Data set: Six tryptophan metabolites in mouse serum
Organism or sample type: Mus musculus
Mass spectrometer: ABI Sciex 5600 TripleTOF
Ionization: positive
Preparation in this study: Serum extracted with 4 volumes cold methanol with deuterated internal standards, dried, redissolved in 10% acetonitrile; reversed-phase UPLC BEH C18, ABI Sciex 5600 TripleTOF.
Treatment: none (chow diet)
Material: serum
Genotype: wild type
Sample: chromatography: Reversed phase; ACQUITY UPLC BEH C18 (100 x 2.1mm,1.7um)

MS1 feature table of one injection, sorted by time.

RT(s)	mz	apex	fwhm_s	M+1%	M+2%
1147	928.479	8.5e2	23	-	-
1147	840.507	8.1e2	21	-	-
1147	858.589	6.0e2	23	-	-
1147	371.366	5.9e2	39	-	-
1147	864.487	4.5e2	16	-	-
1150	410.756	9.8e2	13	-	-
1150	213.109	8.2e2	39	-	-
1153	60.044	4.8e2	186	-	-
1155	881.478	8.9e2	8	-	-
1155	929.474	6.1e2	13	90	-
1155	397.381	2.9e2	16	-	-
1158	604.288	1.9e2	13	-	-
1158	184.884	1.2e2	21	-	-
1160	413.259	3.0e2	13	-	-
1160	392.291	1.3e2	18	-	-
1160	98.000	8.9e1	28	-	-
1163	245.076	1.3e2	10	-	-
1163	134.081	7.4e1	23	-	-
1166	184.986	2.3e2	13	-	-
1166	125.962	1.2e2	21	-	-
1166	240.885	1.2e2	10	-	-
1166	223.988	9.1e1	26	-	-
1166	125.986	6.8e1	16	-	-
1166	116.107	5.8e1	13	-	-
1168	290.858	1.7e2	21	-	-
1168	90.507	1.2e2	31	-	-
1168	62.866	8.8e1	26	-	-
1171	212.880	4.9e2	16	-	-
1171	243.884	3.7e2	23	-	-
1171	331.882	2.7e2	16	-	-
1171	242.883	2.5e2	18	-	-
1171	313.811	1.4e2	13	-	-
1171	256.892	1.3e2	18	-	-
1171	158.002	1.2e2	21	-	-
1171	181.082	8.6e1	13	-	-
1171	226.907	7.0e1	16	-	-
1173	253.907	2.8e2	26	-	-
1173	360.808	2.1e2	18	-	-
1173	283.827	1.5e2	16	-	-
1176	370.836	3.9e2	23	-	-
1176	442.755	1.2e2	18	-	-
1178	313.142	1.6e2	28	-	-
1178	371.835	1.6e2	21	-	-
1178	309.202	1.1e2	26	-	-
1181	295.851	4.0e2	21	-	-
1181	160.962	1.7e2	18	-	-
1181	479.709	1.5e2	21	-	-
1181	495.809	1.5e2	13	-	-
1181	189.959	8.8e1	16	-	-
1181	134.295	7.4e1	21	-	-
1184	149.955	2.4e2	21	-	-
1184	274.856	1.3e2	18	-	-
1184	520.733	1.3e2	13	-	-
1184	137.986	1.1e2	18	-	-
1186	455.776	1.3e2	10	-	-
1194	140.068	4.0e2	16	-	-
